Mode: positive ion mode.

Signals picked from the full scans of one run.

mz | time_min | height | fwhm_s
311.995 | 0.31 | 1.3e5 | 17
311.001 | 0.31 | 7.8e4 | 19
235.180 | 0.39 | 2.4e5 | 18
308.001 | 0.51 | 4.2e5 | 9
311.995 | 0.56 | 1.4e5 | 6
810.399 | 0.56 | 1.1e5 | 23
810.374 | 0.56 | 9.1e4 | 11
378.035 | 0.56 | 7.9e4 | 10
308.001 | 0.59 | 5.7e5 | 14
235.180 | 0.59 | 2.6e5 | 14
609.270 | 0.61 | 1.3e5 | 16
235.180 | 0.88 | 1.5e5 | 20
311.001 | 0.98 | 6.2e4 | 17
235.180 | 1.00 | 1.8e5 | 12
308.002 | 1.03 | 2.5e5 | 8
376.038 | 1.11 | 6.7e4 | 12
235.180 | 1.18 | 2.2e5 | 26
311.995 | 1.18 | 1.4e5 | 11
311.001 | 1.18 | 7.0e4 | 22
309.004 | 1.18 | 6.4e4 | 18
378.035 | 1.21 | 7.4e4 | 30
311.995 | 1.30 | 1.0e5 | 16
308.001 | 1.48 | 4.2e5 | 8
810.416 | 1.59 | 1.1e6 | 8
308.000 | 1.59 | 1.1e6 | 8
311.995 | 1.59 | 2.8e5 | 8
810.399 | 1.59 | 2.3e5 | 8
810.372 | 1.59 | 2.1e5 | 8
307.998 | 1.59 | 1.6e5 | 8
376.038 | 1.59 | 1.6e5 | 12
311.001 | 1.59 | 1.6e5 | 8
611.287 | 1.59 | 1.6e5 | 8
609.269 | 1.59 | 1.4e5 | 19
818.413 | 1.59 | 1.2e5 | 8
540.612 | 1.59 | 1.2e5 | 8
304.641 | 1.59 | 8.1e4 | 8
308.001 | 1.69 | 6.2e5 | 7
378.035 | 1.69 | 9.7e4 | 12
308.000 | 1.79 | 5.5e5 | 9
609.281 | 1.92 | 3.3e6 | 8
810.417 | 1.92 | 1.7e6 | 8
308.001 | 1.92 | 1.4e6 | 10
311.995 | 1.92 | 3.6e5 | 8
540.613 | 1.92 | 2.4e5 | 6
810.376 | 1.92 | 2.2e5 | 9
311.001 | 1.92 | 1.6e5 | 6
818.415 | 1.92 | 1.6e5 | 8
265.954 | 1.92 | 1.3e5 | 8
625.277 | 1.92 | 1.2e5 | 8
267.951 | 1.92 | 1.2e5 | 9
304.641 | 1.92 | 1.2e5 | 8
236.184 | 1.92 | 1.0e5 | 17
309.991 | 1.92 | 8.1e4 | 9
1360.765 | 1.92 | 6.2e4 | 8
405.210 | 1.92 | 6.1e4 | 8
1101.700 | 1.94 | 4.0e5 | 9
376.038 | 1.94 | 2.0e5 | 8
609.238 | 1.94 | 9.2e4 | 8
1218.562 | 1.94 | 6.5e4 | 22
1118.725 | 1.94 | 6.4e4 | 9
309.004 | 1.97 | 1.0e5 | 6
376.038 | 2.18 | 6.8e4 | 11
810.416 | 2.31 | 6.6e5 | 9
810.399 | 2.31 | 1.2e5 | 7
810.374 | 2.31 | 1.0e5 | 9
378.035 | 2.31 | 8.7e4 | 14
311.001 | 2.31 | 8.6e4 | 9
818.415 | 2.31 | 7.4e4 | 9
265.954 | 2.31 | 6.9e4 | 7
540.612 | 2.31 | 6.4e4 | 7
267.951 | 2.31 | 6.4e4 | 11
308.001 | 2.36 | 2.8e5 | 16
378.035 | 2.44 | 1.1e5 | 5
811.921 | 2.44 | 1.0e5 | 7
235.180 | 2.66 | 3.5e5 | 10
311.001 | 2.66 | 1.3e5 | 8
540.612 | 2.66 | 1.2e5 | 8
810.938 | 2.66 | 6.8e4 | 8
265.954 | 2.69 | 7.8e4 | 10
309.991 | 2.80 | 8.4e4 | 17
609.280 | 2.83 | 2.8e6 | 6
810.416 | 2.83 | 1.5e6 | 5
308.001 | 2.83 | 1.1e6 | 6
1101.698 | 2.83 | 4.1e5 | 17
311.995 | 2.83 | 2.8e5 | 9
810.374 | 2.83 | 2.0e5 | 5
810.399 | 2.83 | 1.9e5 | 7
376.038 | 2.83 | 1.7e5 | 9
309.004 | 2.83 | 1.6e5 | 6
818.414 | 2.83 | 1.5e5 | 5
540.612 | 2.83 | 1.4e5 | 5
265.954 | 2.83 | 1.2e5 | 6
267.951 | 2.83 | 1.0e5 | 5
625.276 | 2.83 | 1.0e5 | 6
304.641 | 2.83 | 9.2e4 | 6
1118.724 | 2.83 | 7.1e4 | 9
308.000 | 2.94 | 8.9e5 | 10
1101.697 | 2.94 | 5.0e5 | 10
311.994 | 2.94 | 2.7e5 | 15
810.374 | 2.94 | 2.3e5 | 9
307.998 | 2.94 | 2.1e5 | 9
540.611 | 2.94 | 1.3e5 | 7
309.003 | 2.94 | 1.1e5 | 7
1217.556 | 2.94 | 9.8e4 | 15
304.634 | 2.94 | 6.5e4 | 9
1118.723 | 2.94 | 6.0e4 | 15
609.281 | 2.97 | 3.0e6 | 7
810.418 | 2.97 | 1.4e6 | 7
308.001 | 2.97 | 1.3e6 | 12
609.271 | 2.97 | 5.3e5 | 7
235.181 | 2.97 | 5.0e5 | 7
810.400 | 2.97 | 2.6e5 | 7
376.038 | 2.97 | 1.9e5 | 7
378.036 | 2.97 | 1.8e5 | 7
818.417 | 2.97 | 1.3e5 | 7
265.954 | 2.97 | 1.2e5 | 7
304.642 | 2.97 | 1.1e5 | 14
267.951 | 2.97 | 1.1e5 | 9
625.277 | 2.97 | 9.2e4 | 7
308.005 | 3.08 | 6.0e4 | 6
609.281 | 3.26 | 1.8e6 | 12
810.416 | 3.26 | 8.4e5 | 12
308.001 | 3.26 | 7.9e5 | 12
235.180 | 3.26 | 2.9e5 | 13
1101.699 | 3.26 | 2.7e5 | 13
376.039 | 3.26 | 1.3e5 | 7
810.374 | 3.26 | 1.1e5 | 12
810.399 | 3.26 | 1.1e5 | 12
818.414 | 3.26 | 7.8e4 | 12
265.954 | 3.26 | 7.5e4 | 12
267.951 | 3.26 | 7.0e4 | 12
304.642 | 3.26 | 6.8e4 | 9
540.612 | 3.26 | 6.4e4 | 10
235.181 | 3.31 | 1.3e5 | 8
810.900 | 3.34 | 1.0e5 | 12
609.281 | 3.67 | 2.5e6 | 11
810.417 | 3.67 | 1.1e6 | 11
308.001 | 3.67 | 1.0e6 | 9
1101.700 | 3.67 | 3.7e5 | 11
311.995 | 3.67 | 2.5e5 | 6
810.400 | 3.67 | 1.8e5 | 11
309.004 | 3.67 | 1.3e5 | 8
818.414 | 3.67 | 1.3e5 | 11
540.612 | 3.67 | 1.3e5 | 7
265.954 | 3.67 | 9.5e4 | 11
625.276 | 3.67 | 8.6e4 | 11
304.641 | 3.67 | 8.2e4 | 9
236.184 | 3.67 | 7.2e4 | 8
1118.724 | 3.67 | 6.9e4 | 11
308.001 | 3.70 | 3.9e5 | 13
609.258 | 3.70 | 2.3e5 | 11
810.374 | 3.70 | 1.6e5 | 11
267.951 | 3.70 | 9.3e4 | 11
609.302 | 3.70 | 8.3e4 | 11
309.991 | 3.70 | 6.9e4 | 11
609.238 | 3.70 | 6.4e4 | 11
311.995 | 3.73 | 2.1e5 | 5
376.038 | 3.73 | 1.3e5 | 14
308.002 | 4.02 | 2.4e5 | 17
311.994 | 4.18 | 9.1e4 | 11
609.280 | 4.20 | 3.2e6 | 6
810.416 | 4.20 | 1.5e6 | 6
308.001 | 4.20 | 1.3e6 | 6
1101.699 | 4.20 | 4.8e5 | 6
235.180 | 4.20 | 4.5e5 | 6
810.399 | 4.20 | 2.6e5 | 6
810.373 | 4.20 | 2.1e5 | 6
540.612 | 4.20 | 1.9e5 | 8
376.038 | 4.20 | 1.7e5 | 6
818.414 | 4.20 | 1.5e5 | 6
265.954 | 4.20 | 1.3e5 | 6
267.951 | 4.20 | 1.1e5 | 6
304.641 | 4.20 | 1.1e5 | 6
625.276 | 4.20 | 1.0e5 | 6
235.179 | 4.20 | 7.6e4 | 9
1218.560 | 4.20 | 7.6e4 | 6
1360.761 | 4.20 | 6.9e4 | 6
1118.722 | 4.20 | 6.6e4 | 6
235.180 | 4.47 | 2.5e5 | 16
307.998 | 4.49 | 1.4e5 | 18
609.269 | 4.49 | 1.3e5 | 20
811.401 | 4.49 | 9.0e4 | 10
235.179 | 4.49 | 8.0e4 | 14
810.416 | 4.52 | 8.5e5 | 12
308.001 | 4.52 | 6.4e5 | 8
610.284 | 4.52 | 5.9e5 | 18
1101.698 | 4.52 | 3.9e5 | 18
609.258 | 4.52 | 2.4e5 | 18
311.995 | 4.52 | 2.3e5 | 18
810.374 | 4.52 | 1.8e5 | 18
376.038 | 4.52 | 1.1e5 | 13
818.414 | 4.52 | 8.1e4 | 10
540.613 | 4.52 | 6.3e4 | 10
265.954 | 4.52 | 6.2e4 | 9
625.276 | 4.54 | 7.3e4 | 16
308.004 | 4.57 | 7.0e4 | 9
235.180 | 4.61 | 3.2e5 | 13
1102.701 | 4.69 | 2.7e5 | 18
810.399 | 4.69 | 1.7e5 | 16
309.995 | 4.69 | 1.3e5 | 18
311.001 | 4.69 | 1.2e5 | 8
307.994 | 4.69 | 1.0e5 | 18
267.951 | 4.69 | 9.6e4 | 13
540.946 | 4.69 | 8.9e4 | 8
609.280 | 4.87 | 2.7e6 | 10
810.416 | 4.87 | 1.1e6 | 10
308.000 | 4.87 | 1.1e6 | 7
1101.698 | 4.87 | 5.0e5 | 10
235.180 | 4.87 | 4.1e5 | 7
609.258 | 4.87 | 3.5e5 | 10
311.995 | 4.87 | 2.8e5 | 10
810.373 | 4.87 | 2.4e5 | 10
810.399 | 4.87 | 2.2e5 | 10
307.998 | 4.87 | 1.8e5 | 7
540.612 | 4.87 | 1.5e5 | 10
378.035 | 4.87 | 1.4e5 | 12
307.994 | 4.87 | 1.4e5 | 7
265.954 | 4.87 | 1.3e5 | 10
818.414 | 4.87 | 1.2e5 | 10
625.276 | 4.87 | 9.1e4 | 10
235.179 | 4.87 | 8.9e4 | 7
304.641 | 4.87 | 8.0e4 | 10
1118.723 | 4.87 | 6.1e4 | 12
405.196 | 4.87 | 6.1e4 | 7
308.001 | 4.92 | 4.9e5 | 9
235.179 | 4.95 | 6.8e4 | 5
609.281 | 5.09 | 2.4e6 | 12
810.417 | 5.09 | 1.2e6 | 7
308.001 | 5.09 | 9.8e5 | 12
235.180 | 5.09 | 3.6e5 | 19
311.995 | 5.09 | 2.5e5 | 12
810.375 | 5.09 | 1.6e5 | 7
540.612 | 5.09 | 1.2e5 | 7
818.415 | 5.09 | 1.1e5 | 7
265.954 | 5.09 | 1.0e5 | 9
267.951 | 5.09 | 8.9e4 | 7
304.641 | 5.09 | 8.5e4 | 9
625.277 | 5.09 | 7.8e4 | 9
376.039 | 5.12 | 7.4e4 | 9
309.004 | 5.20 | 8.4e4 | 12
309.004 | 5.29 | 8.2e4 | 8
308.001 | 5.38 | 5.6e5 | 8
378.035 | 5.38 | 9.4e4 | 14
810.439 | 5.43 | 1.4e6 | 6
310.000 | 5.43 | 1.0e6 | 6
308.004 | 5.43 | 8.0e5 | 6
235.182 | 5.43 | 3.1e5 | 6
609.268 | 5.43 | 2.0e5 | 6
609.303 | 5.43 | 1.7e5 | 6
304.646 | 5.43 | 1.3e5 | 6
611.303 | 5.43 | 1.3e5 | 12
378.041 | 5.43 | 1.2e5 | 15
609.313 | 5.43 | 9.5e4 | 6
1123.744 | 5.43 | 6.9e4 | 6
405.220 | 5.43 | 6.8e4 | 11
405.471 | 5.43 | 6.1e4 | 10
311.995 | 5.66 | 1.4e5 | 12
378.035 | 5.66 | 7.6e4 | 14
308.001 | 5.82 | 1.2e6 | 6
235.180 | 5.82 | 4.8e5 | 6
376.039 | 5.82 | 1.8e5 | 9
304.642 | 5.82 | 1.1e5 | 8
609.281 | 5.84 | 2.9e6 | 9
1101.702 | 5.84 | 3.9e5 | 9
309.004 | 5.84 | 1.7e5 | 8
818.416 | 5.84 | 1.2e5 | 9
265.954 | 5.84 | 1.1e5 | 9
267.951 | 5.84 | 1.0e5 | 8
625.277 | 5.84 | 8.4e4 | 9
810.418 | 5.87 | 1.3e6 | 8
308.001 | 5.87 | 1.1e6 | 8
540.613 | 5.87 | 1.8e5 | 10
810.377 | 5.87 | 1.8e5 | 8
810.400 | 5.87 | 1.8e5 | 8
376.038 | 5.87 | 1.7e5 | 6
311.001 | 5.87 | 1.4e5 | 6
1217.561 | 5.87 | 9.5e4 | 9
378.039 | 6.14 | 7.2e5 | 19
376.043 | 6.14 | 4.4e5 | 12
609.302 | 6.14 | 8.2e4 | 9
378.034 | 6.21 | 1.5e5 | 7
325.117 | 6.26 | 2.9e5 | 10
427.094 | 6.26 | 9.9e4 | 8
325.120 | 6.29 | 9.6e4 | 12
494.153 | 6.37 | 1.5e5 | 29
276.119 | 6.39 | 4.5e5 | 9
618.235 | 6.39 | 3.2e5 | 9
381.079 | 6.39 | 2.4e5 | 23
723.195 | 6.39 | 1.2e5 | 20
276.117 | 6.39 | 8.4e4 | 9
489.192 | 6.39 | 8.1e4 | 22
157.097 | 6.43 | 8.6e4 | 7
800.303 | 6.43 | 7.6e4 | 7
458.186 | 6.46 | 5.2e5 | 7
685.239 | 6.46 | 1.2e5 | 10
458.182 | 6.46 | 8.5e4 | 12
458.173 | 6.46 | 7.6e4 | 9
343.123 | 6.46 | 7.3e4 | 10
490.176 | 6.49 | 3.0e5 | 12
702.266 | 6.49 | 2.6e5 | 17
1044.382 | 6.49 | 1.1e5 | 13
522.202 | 6.49 | 9.4e4 | 10
360.146 | 6.49 | 7.4e4 | 22
503.208 | 6.49 | 6.9e4 | 8
360.150 | 6.51 | 4.4e5 | 24
360.141 | 6.51 | 6.6e4 | 24
264.069 | 6.51 | 6.4e4 | 13
504.192 | 6.56 | 4.5e5 | 8
264.071 | 6.56 | 3.1e5 | 14
606.187 | 6.56 | 6.4e4 | 11
677.179 | 6.59 | 8.7e4 | 5
623.214 | 6.59 | 7.9e4 | 10
335.064 | 6.59 | 7.3e4 | 7
325.113 | 6.73 | 8.9e4 | 13
235.181 | 6.80 | 1.3e5 | 13
610.283 | 6.80 | 1.1e5 | 24
380.032 | 6.80 | 7.9e4 | 32
242.087 | 6.83 | 1.1e5 | 13
424.040 | 6.92 | 8.3e5 | 7
441.066 | 6.92 | 7.4e5 | 8
344.083 | 6.92 | 4.7e5 | 7
441.061 | 6.92 | 9.6e4 | 12
344.075 | 6.92 | 6.4e4 | 8
541.118 | 6.95 | 1.3e6 | 6
342.138 | 6.95 | 9.2e4 | 6
477.120 | 7.00 | 2.2e5 | 6
159.111 | 7.00 | 1.2e5 | 6
308.088 | 7.00 | 8.5e4 | 10
249.124 | 7.00 | 6.7e4 | 6
1495.750 | 7.00 | 6.0e4 | 12
159.113 | 7.03 | 3.8e5 | 11
159.111 | 7.03 | 9.0e4 | 10
1218.773 | 7.03 | 6.0e4 | 10
235.180 | 7.11 | 1.7e5 | 159
210.061 | 8.65 | 8.9e4 | 43
210.061 | 8.99 | 6.8e4 | 14
235.180 | 9.52 | 1.4e5 | 24
308.091 | 10.00 | 4.3e5 | 6
308.088 | 10.00 | 8.2e4 | 8
308.084 | 10.00 | 6.4e4 | 8
402.087 | 10.18 | 8.5e4 | 12
210.061 | 10.22 | 1.8e5 | 16
409.019 | 10.22 | 1.1e5 | 17
437.972 | 10.22 | 6.1e4 | 13
259.092 | 10.83 | 9.2e4 | 11
171.076 | 10.83 | 6.1e4 | 18
307.083 | 11.24 | 6.2e4 | 15
1118.721 | 11.31 | 8.8e4 | 113
173.126 | 12.09 | 1.1e5 | 9
173.127 | 12.09 | 1.0e5 | 9
132.102 | 12.09 | 8.4e4 | 9
173.128 | 12.14 | 4.8e5 | 9
263.142 | 12.16 | 4.2e5 | 12
263.138 | 12.16 | 7.6e4 | 12
173.129 | 12.19 | 2.9e5 | 7
263.140 | 12.19 | 9.6e4 | 12
182.081 | 12.24 | 1.3e5 | 6
223.108 | 12.24 | 1.2e5 | 6
173.128 | 12.54 | 4.0e5 | 12
384.222 | 12.54 | 2.0e5 | 12
173.127 | 12.54 | 1.0e5 | 10
173.126 | 12.54 | 8.8e4 | 12
173.129 | 12.54 | 6.3e4 | 12
270.154 | 12.77 | 1.6e5 | 9
253.128 | 12.77 | 7.6e4 | 9
342.141 | 12.92 | 6.2e4 | 6
798.287 | 13.00 | 8.3e4 | 12
781.260 | 13.00 | 6.8e4 | 14
235.180 | 13.19 | 1.7e5 | 50
325.139 | 13.73 | 3.4e5 | 14
325.137 | 13.73 | 6.5e4 | 11
235.180 | 13.78 | 1.9e5 | 32
506.186 | 14.48 | 1.8e5 | 10
428.191 | 14.48 | 1.8e5 | 10
412.196 | 14.51 | 3.3e5 | 10
207.112 | 14.63 | 3.6e5 | 8
207.109 | 14.63 | 6.0e4 | 8
207.113 | 14.68 | 5.5e5 | 7
166.086 | 14.68 | 3.8e5 | 10
795.220 | 14.68 | 9.3e4 | 7
166.084 | 14.68 | 6.3e4 | 10
630.141 | 14.71 | 2.0e5 | 13
208.116 | 14.71 | 6.1e4 | 12
207.113 | 14.74 | 3.3e5 | 8
471.103 | 14.82 | 4.0e5 | 10
482.089 | 14.82 | 2.4e5 | 12
385.106 | 14.82 | 1.8e5 | 12
235.180 | 14.95 | 2.2e5 | 76
536.197 | 15.01 | 1.3e5 | 9
442.207 | 15.09 | 5.9e5 | 10
442.194 | 15.09 | 8.4e4 | 10
442.201 | 15.09 | 7.9e4 | 8
354.078 | 15.21 | 2.1e5 | 11
472.217 | 15.51 | 1.2e5 | 11
235.180 | 16.24 | 2.3e5 | 71
811.418 | 16.24 | 7.5e4 | 275
609.256 | 16.78 | 6.8e4 | 607
810.415 | 16.87 | 2.0e5 | 410
205.097 | 17.08 | 3.7e5 | 5
205.094 | 17.08 | 6.9e4 | 8
